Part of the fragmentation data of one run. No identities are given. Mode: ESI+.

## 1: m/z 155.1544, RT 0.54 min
+++ (40-100%) at m/z 155.1544 113.9638.
++ (10-40%) at m/z 131.9744.
+ (0-10%) at m/z 90.9478 132.0135 83.0857 128.0195 109.0650.

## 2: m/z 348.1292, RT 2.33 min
+++ (40-100%) at m/z 348.1342 111.0442 152.0709 143.0341.
++ (10-40%) at m/z 188.0919 111.0076 129.0182 101.0235 170.0817 128.0708.

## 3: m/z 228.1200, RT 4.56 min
+++ (40-100%) at m/z 193.0861.
++ (10-40%) at m/z 211.0967 196.0969 164.0707 137.0235.
+ (0-10%) at m/z 136.0758 228.1229 165.0912 122.0602 153.0911.

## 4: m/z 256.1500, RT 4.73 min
+++ (40-100%) at m/z 238.1441 182.0814 224.0921.
++ (10-40%) at m/z 206.1179 150.0550 196.0968 224.1261 178.1226.
+ (0-10%) at m/z 192.0656 164.0702.

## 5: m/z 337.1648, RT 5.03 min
+++ (40-100%) at m/z 241.1224 337.1687 269.1174 319.1565 213.1274 305.1494 301.1441 199.1118 273.1495 305.1122.

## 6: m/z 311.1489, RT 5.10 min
+++ (40-100%) at m/z 311.1471 233.1172 293.1389 215.1070 251.0900 187.1120 173.0964 279.0878 275.1281 219.0651.

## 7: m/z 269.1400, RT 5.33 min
+++ (40-100%) at m/z 209.1169 251.1277 191.1068 125.0598 237.0758 177.0912 219.1020 269.1373 237.1114 177.0549.

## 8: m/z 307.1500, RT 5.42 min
+++ (40-100%) at m/z 271.1342 197.1327 289.1456 243.1380 169.1010 183.1170 157.1014 131.0858 119.0856 161.0962.

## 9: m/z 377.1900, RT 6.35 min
+++ (40-100%) at m/z 377.1945.
++ (10-40%) at m/z 179.0684 83.0494 231.1374.
+ (0-10%) at m/z 359.1491 171.1168 145.1014 105.0701 195.1175 131.0856.

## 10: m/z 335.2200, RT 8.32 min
+++ (40-100%) at m/z 335.2224 225.1279 197.1326 243.1380 183.1170 303.1588 299.2005 81.0701 317.2114 109.1013.

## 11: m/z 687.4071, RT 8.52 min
+++ (40-100%) at m/z 345.1677 383.1408 327.1415.
++ (10-40%) at m/z 347.1738.
+ (0-10%) at m/z 346.1717 129.0184 383.1837 382.1483 324.1332 225.1967.

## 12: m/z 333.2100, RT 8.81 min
+++ (40-100%) at m/z 145.1013 107.0856 105.0699 159.1169 157.1013 133.1012 315.1949 109.1013 119.0856 95.0856.

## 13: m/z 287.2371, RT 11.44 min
+++ (40-100%) at m/z 229.1954 269.2268 287.2353 147.1172.
++ (10-40%) at m/z 201.1638 145.1013 173.1326 109.1012 159.1172 135.1167.

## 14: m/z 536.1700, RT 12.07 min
+++ (40-100%) at m/z 299.0615.
++ (10-40%) at m/z 167.0556 149.0450 344.9768 281.0508 415.0370.
+ (0-10%) at m/z 91.0574 359.0289 239.0952 283.0304.

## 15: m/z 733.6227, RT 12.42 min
+++ (40-100%) at m/z 733.6229.
++ (10-40%) at m/z 454.3659 452.3514.
+ (0-10%) at m/z 107.0866.

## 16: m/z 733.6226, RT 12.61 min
+++ (40-100%) at m/z 733.6228.
++ (10-40%) at m/z 452.3493 454.3669.
+ (0-10%) at m/z 452.4089 573.1995.

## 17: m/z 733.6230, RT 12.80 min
+++ (40-100%) at m/z 733.6227.
++ (10-40%) at m/z 454.3660 452.3499.
+ (0-10%) at m/z 681.3974 515.7557.

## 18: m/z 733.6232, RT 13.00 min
+++ (40-100%) at m/z 733.6229.
++ (10-40%) at m/z 452.3499 454.3662.
+ (0-10%) at m/z 317.2496.

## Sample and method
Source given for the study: environmental samples
Mass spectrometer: Q Exactive
Study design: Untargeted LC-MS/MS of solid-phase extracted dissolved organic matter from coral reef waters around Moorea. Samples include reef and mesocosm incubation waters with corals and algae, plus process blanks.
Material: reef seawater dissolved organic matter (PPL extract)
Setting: coral reef, Moorea
Extract: solid-phase extraction (PPL)
Dataset: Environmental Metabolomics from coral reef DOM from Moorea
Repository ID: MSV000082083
